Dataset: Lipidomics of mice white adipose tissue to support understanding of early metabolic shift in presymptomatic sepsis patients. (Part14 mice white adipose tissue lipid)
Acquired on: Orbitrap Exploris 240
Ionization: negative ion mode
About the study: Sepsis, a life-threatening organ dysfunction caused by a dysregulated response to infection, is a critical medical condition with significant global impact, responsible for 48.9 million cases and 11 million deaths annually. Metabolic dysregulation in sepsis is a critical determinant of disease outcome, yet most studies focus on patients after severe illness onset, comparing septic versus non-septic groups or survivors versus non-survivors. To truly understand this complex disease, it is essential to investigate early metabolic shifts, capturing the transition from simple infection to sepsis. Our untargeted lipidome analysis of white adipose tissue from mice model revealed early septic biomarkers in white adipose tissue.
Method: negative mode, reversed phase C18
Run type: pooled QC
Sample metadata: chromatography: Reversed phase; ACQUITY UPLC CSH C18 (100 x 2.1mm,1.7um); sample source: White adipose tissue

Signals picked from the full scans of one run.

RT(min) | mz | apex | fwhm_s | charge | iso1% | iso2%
8.76 | 801.126 | 6.9e5 | 12 | 1 | 72 | 65
8.76 | 521.082 | 6.5e5 | 10 | 1 | 46 | 30
8.76 | 937.182 | 5.0e5 | 9 | - | - | -
8.76 | 958.058 | 4.7e5 | 11 | 1 | 71 | 106
8.76 | 951.167 | 3.8e5 | 12 | 1 | 57 | -
8.77 | 1007.146 | 7.2e5 | 18 | 1 | 87 | 89
8.77 | 896.188 | 5.0e5 | 11 | 1 | 83 | 73
8.78 | 947.181 | 1.6e6 | 13 | 1 | 77 | -
8.78 | 714.508 | 6.2e5 | 9 | 1 | 48 | 16
8.78 | 748.528 | 5.5e5 | 11 | 1 | 52 | 16
8.78 | 854.061 | 3.4e5 | 14 | 1 | 57 | 50
8.80 | 869.165 | 9.4e5 | 11 | 1 | 81 | 100
8.83 | 879.194 | 7.0e5 | 11 | 1 | 85 | 72
8.83 | 932.101 | 4.6e5 | 9 | 1 | 75 | 71
8.83 | 892.175 | 4.4e5 | 13 | - | - | -
8.83 | 922.076 | 4.4e5 | 10 | 1 | 86 | 109
8.83 | 891.176 | 4.0e5 | 15 | - | - | -
8.89 | 816.575 | 6.7e5 | 13 | 1 | 51 | -
8.90 | 672.497 | 2.5e6 | 11 | 1 | 42 | 10
8.90 | 764.523 | 3.7e5 | 15 | 1 | 43 | 23
8.92 | 982.044 | 3.6e5 | 9 | 1 | 86 | 109
8.95 | 930.132 | 6.3e5 | 9 | - | - | -
8.95 | 992.072 | 4.3e5 | 10 | 1 | 92 | 78
8.96 | 1257.997 | 9.3e5 | 11 | 1 | 81 | 68
8.96 | 1269.026 | 7.1e5 | 10 | - | - | -
8.97 | 931.130 | 8.4e5 | 9 | 1 | 60 | 44
8.97 | 1266.028 | 7.2e5 | 11 | 1 | 103 | -
8.97 | 1255.998 | 5.5e5 | 12 | - | - | -
8.97 | 967.180 | 4.5e5 | 14 | 1 | 86 | -
8.98 | 893.155 | 2.5e6 | 9 | - | - | -
8.98 | 894.156 | 2.5e6 | 8 | 1 | 82 | 45
8.98 | 803.105 | 1.4e6 | 8 | 1 | 75 | 69
8.98 | 995.077 | 1.3e6 | 11 | - | - | -
8.98 | 776.322 | 8.6e5 | 7 | 1 | 40 | 35
8.98 | 774.325 | 7.5e5 | 8 | 1 | 53 | -
8.98 | 929.132 | 7.2e5 | 9 | - | - | -
8.98 | 1256.999 | 7.1e5 | 11 | - | - | -
8.98 | 1247.103 | 6.4e5 | 12 | 1 | 90 | 95
8.98 | 1276.056 | 3.5e5 | 9 | 1 | 92 | 99
8.98 | 703.496 | 3.3e5 | 8 | 1 | 41 | -
8.99 | 1131.133 | 1.1e6 | 9 | 1 | 96 | 100
8.99 | 1270.025 | 5.2e5 | 10 | 1 | 62 | -
8.99 | 1148.125 | 4.1e5 | 12 | 1 | 103 | 95
9.00 | 1013.088 | 1.4e6 | 10 | 1 | 94 | 104
9.00 | 1268.026 | 9.9e5 | 10 | - | - | -
9.00 | 784.353 | 3.9e5 | 7 | 1 | 54 | 77
9.00 | 1199.120 | 3.5e5 | 9 | 1 | 110 | -
9.00 | 1123.102 | 3.5e5 | 10 | 1 | 90 | 54
9.01 | 1250.102 | 4.4e5 | 12 | 1 | 68 | -
9.02 | 852.470 | 7.1e5 | 10 | 1 | 51 | -
9.02 | 725.522 | 3.4e5 | 8 | - | - | -
9.03 | 920.457 | 3.9e5 | 10 | - | - | -
9.05 | 790.500 | 1.1e6 | 9 | 1 | 53 | 15
9.06 | 202.079 | 1.3e6 | 16 | 1 | 11 | -
9.06 | 507.121 | 4.2e5 | 12 | - | - | -
9.06 | 203.087 | 4.0e5 | 14 | - | - | -
9.07 | 854.591 | 7.5e5 | 10 | 1 | 47 | 19
9.08 | 943.184 | 2.8e6 | 10 | 1 | 89 | -
9.08 | 970.203 | 2.6e6 | 10 | 1 | 87 | 79
9.08 | 946.182 | 2.0e6 | 10 | 1 | 78 | 45
9.09 | 461.116 | 1.2e6 | 10 | 1 | 40 | 25
9.09 | 889.197 | 1.1e6 | 10 | 1 | 87 | 77
9.09 | 863.162 | 7.3e5 | 10 | - | - | -
9.09 | 745.120 | 5.1e5 | 8 | 1 | 71 | 59
9.09 | 668.142 | 4.3e5 | 14 | - | - | -
9.10 | 775.597 | 1.3e6 | 10 | 1 | 51 | 14
9.10 | 864.163 | 7.0e5 | 9 | - | - | -
9.10 | 865.161 | 6.3e5 | 8 | 1 | 49 | 32
9.10 | 933.204 | 5.7e5 | 10 | 1 | 93 | 95
9.10 | 655.068 | 5.5e5 | 9 | 1 | 62 | 46
9.11 | 945.183 | 3.1e6 | 10 | - | - | -
9.11 | 1004.133 | 4.9e5 | 8 | 1 | 74 | -
9.11 | 669.140 | 3.4e5 | 12 | - | - | -
9.11 | 982.116 | 3.4e5 | 10 | 1 | 94 | -
9.12 | 977.171 | 2.3e6 | 8 | 1 | 86 | 73
9.13 | 667.141 | 7.3e5 | 13 | - | - | -
9.13 | 966.189 | 3.6e5 | 9 | - | - | -
9.13 | 936.112 | 3.3e5 | 14 | 1 | 81 | 56
9.14 | 878.591 | 1.8e6 | 10 | 1 | 55 | 19
9.14 | 956.121 | 1.4e6 | 14 | 1 | 54 | -
9.14 | 788.581 | 3.9e5 | 12 | 1 | 48 | -
9.14 | 981.113 | 3.3e5 | 12 | - | - | -
9.15 | 1198.029 | 3.5e5 | 16 | - | - | -
9.15 | 1043.178 | 3.5e5 | 16 | - | - | -
9.16 | 801.126 | 6.0e5 | 10 | 1 | 79 | 60
9.16 | 1044.177 | 3.7e5 | 18 | - | - | -
9.16 | 935.112 | 3.6e5 | 15 | - | - | -
9.16 | 1132.062 | 3.4e5 | 13 | - | - | -
9.18 | 953.122 | 2.9e6 | 12 | 1 | 89 | 89
9.18 | 1071.167 | 9.2e5 | 16 | 1 | 97 | 90
9.18 | 752.522 | 3.4e5 | 9 | - | - | -
9.19 | 748.528 | 2.3e6 | 16 | 1 | 51 | 17
9.19 | 256.955 | 4.1e5 | 70 | - | - | -
9.20 | 1133.061 | 3.2e5 | 12 | 1 | 113 | 78
9.21 | 1045.176 | 3.8e5 | 16 | 1 | 56 | -
9.24 | 206.973 | 2.6e6 | 48 | 1 | 5 | -
9.24 | 846.547 | 4.9e5 | 11 | 1 | 48 | -
9.24 | 207.837 | 4.6e5 | 19 | - | - | -
9.24 | 221.025 | 4.2e5 | 43 | - | - | -
9.25 | 205.840 | 3.8e5 | 20 | - | - | -
9.25 | 215.868 | 3.5e5 | 61 | - | - | -
9.30 | 1058.043 | 3.3e5 | 9 | 1 | 67 | 44
9.31 | 1048.013 | 4.2e5 | 9 | 1 | 72 | 56
9.31 | 1037.120 | 3.3e5 | 9 | 1 | 95 | 90
9.32 | 219.845 | 6.5e5 | 64 | - | - | -
9.32 | 838.559 | 3.8e5 | 11 | 1 | 52 | 19
9.33 | 221.842 | 4.0e5 | 63 | - | - | -
9.42 | 210.950 | 5.1e5 | 70 | - | - | -
9.44 | 1201.118 | 3.3e5 | 9 | - | - | -
9.47 | 970.108 | 2.1e6 | 18 | 1 | 72 | -
9.47 | 698.513 | 1.8e6 | 12 | 1 | 43 | 14
9.47 | 877.214 | 9.9e5 | 11 | 1 | 74 | 72
9.47 | 1132.135 | 3.7e5 | 10 | - | - | -
9.47 | 963.079 | 3.6e5 | 7 | - | - | -
9.48 | 1025.201 | 4.4e5 | 8 | - | - | -
9.49 | 1070.508 | 3.5e5 | 14 | - | - | -
9.52 | 972.106 | 2.6e6 | 18 | 1 | 68 | 56
9.52 | 1004.218 | 8.9e5 | 8 | 1 | 87 | 56
9.52 | 995.077 | 8.0e5 | 10 | - | - | -
9.52 | 1013.088 | 4.1e5 | 9 | 1 | 86 | 110
9.52 | 1005.130 | 3.7e5 | 6 | - | - | -
9.52 | 995.502 | 3.5e5 | 14 | 1 | 64 | -
9.52 | 988.171 | 3.5e5 | 9 | 1 | 95 | -
9.52 | 1012.121 | 3.4e5 | 7 | - | - | -
9.53 | 934.533 | 1.8e6 | 12 | 1 | 48 | 17
9.53 | 965.210 | 1.2e6 | 14 | - | - | -
9.53 | 1101.250 | 4.5e5 | 8 | 1 | 107 | 101
9.53 | 862.534 | 3.8e5 | 14 | - | - | -
9.53 | 804.477 | 3.4e5 | 13 | - | - | -
9.54 | 1133.133 | 3.8e5 | 11 | 1 | 72 | 46
9.55 | 1002.520 | 7.6e5 | 15 | 1 | 64 | -
9.55 | 1131.133 | 3.4e5 | 13 | - | - | -
9.56 | 934.213 | 7.8e5 | 12 | - | - | -
9.56 | 940.550 | 6.8e5 | 14 | 1 | 56 | 28
9.56 | 889.251 | 6.4e5 | 8 | 1 | 57 | 43
9.56 | 371.066 | 4.7e5 | 23 | 1 | 40 | -
9.56 | 893.200 | 4.6e5 | 5 | - | - | -
9.56 | 856.538 | 4.5e5 | 14 | 1 | 57 | -
9.56 | 888.537 | 3.8e5 | 13 | - | - | -
9.57 | 863.163 | 3.3e6 | 8 | 1 | 81 | 62
9.57 | 872.563 | 3.0e6 | 14 | 1 | 54 | 17
9.57 | 953.122 | 1.4e6 | 12 | 1 | 93 | 96
9.57 | 745.116 | 1.3e6 | 9 | 1 | 70 | 57
9.57 | 655.068 | 1.2e6 | 9 | 1 | 63 | 54
9.57 | 794.547 | 1.1e6 | 12 | 1 | 50 | 40
9.57 | 203.087 | 6.1e5 | 13 | - | - | -
9.57 | 668.142 | 5.1e5 | 8 | - | - | -
9.57 | 889.545 | 3.8e5 | 11 | 1 | 34 | -
9.57 | 818.259 | 3.6e5 | 8 | 1 | 74 | -
9.58 | 461.116 | 2.3e6 | 10 | 1 | 41 | 23
9.58 | 935.209 | 8.8e5 | 13 | 1 | 70 | 43
9.58 | 667.141 | 7.2e5 | 9 | - | - | -
9.58 | 1043.178 | 7.1e5 | 10 | 1 | 96 | -
9.58 | 821.565 | 4.3e5 | 14 | - | - | -
9.58 | 1009.551 | 3.5e5 | 12 | 1 | 48 | -
9.59 | 922.151 | 2.5e6 | 8 | - | - | -
9.59 | 202.079 | 2.0e6 | 14 | 1 | 13 | -
9.59 | 507.121 | 8.3e5 | 10 | - | - | -
9.59 | 849.110 | 6.4e5 | 8 | 1 | 72 | 56
9.59 | 508.122 | 4.6e5 | 10 | - | - | -
9.59 | 1064.492 | 3.8e5 | 14 | - | - | -
9.60 | 933.213 | 7.0e5 | 14 | - | - | -
9.60 | 389.076 | 4.8e5 | 8 | - | - | -
9.61 | 875.145 | 1.9e6 | 10 | 1 | 85 | 82
9.62 | 921.150 | 3.2e6 | 8 | - | - | -
9.62 | 923.149 | 2.4e6 | 8 | 1 | 51 | 29
9.62 | 595.100 | 2.4e6 | 10 | 1 | 49 | 37
9.62 | 892.191 | 1.9e6 | 11 | - | - | -
9.62 | 1011.122 | 6.2e5 | 17 | - | - | -
9.62 | 1004.132 | 3.7e5 | 16 | - | - | -
9.62 | 521.083 | 3.2e5 | 12 | - | - | -
9.63 | 801.127 | 2.9e6 | 10 | 1 | 69 | -
9.63 | 943.184 | 2.6e6 | 12 | 1 | 87 | 107
9.63 | 981.226 | 2.6e6 | 10 | 1 | 96 | 96
9.63 | 579.070 | 4.7e5 | 9 | 1 | 48 | 45
9.63 | 1017.202 | 4.3e5 | 10 | - | - | -
9.65 | 970.204 | 1.2e6 | 11 | 1 | 80 | 82
9.65 | 977.172 | 1.2e6 | 16 | 1 | 84 | 76
9.65 | 975.104 | 5.4e5 | 11 | 1 | 60 | 22
9.66 | 998.094 | 2.2e6 | 10 | 1 | 59 | 47
9.66 | 996.092 | 2.0e6 | 18 | 1 | 86 | -
9.66 | 1080.143 | 1.2e6 | 9 | 1 | 90 | 84
9.66 | 962.078 | 4.5e5 | 8 | 1 | 65 | -
9.66 | 600.522 | 4.1e5 | 6 | 1 | 41 | -
9.66 | 639.037 | 3.5e5 | 9 | - | - | -
9.67 | 1018.203 | 4.0e5 | 10 | - | - | -
9.68 | 1095.219 | 8.9e5 | 10 | 1 | 85 | -
9.68 | 1072.108 | 7.5e5 | 10 | - | - | -
9.68 | 960.077 | 3.5e5 | 8 | 1 | 74 | -
9.69 | 1070.113 | 6.5e5 | 9 | 1 | 92 | -
9.70 | 1099.209 | 3.2e5 | 14 | - | - | -
9.71 | 1019.198 | 5.8e5 | 10 | 1 | 73 | -
9.72 | 766.539 | 4.6e5 | 10 | 1 | 47 | -
9.73 | 599.500 | 5.4e5 | 8 | - | - | -
9.73 | 724.528 | 4.4e5 | 14 | - | - | -
9.74 | 572.481 | 9.5e5 | 9 | 1 | 43 | 39
9.75 | 221.025 | 4.3e5 | 45 | - | - | -
9.75 | 1247.103 | 3.8e5 | 9 | 1 | 112 | -
9.76 | 256.955 | 4.6e5 | 44 | - | - | -
9.76 | 650.498 | 4.0e5 | 8 | 1 | 44 | -
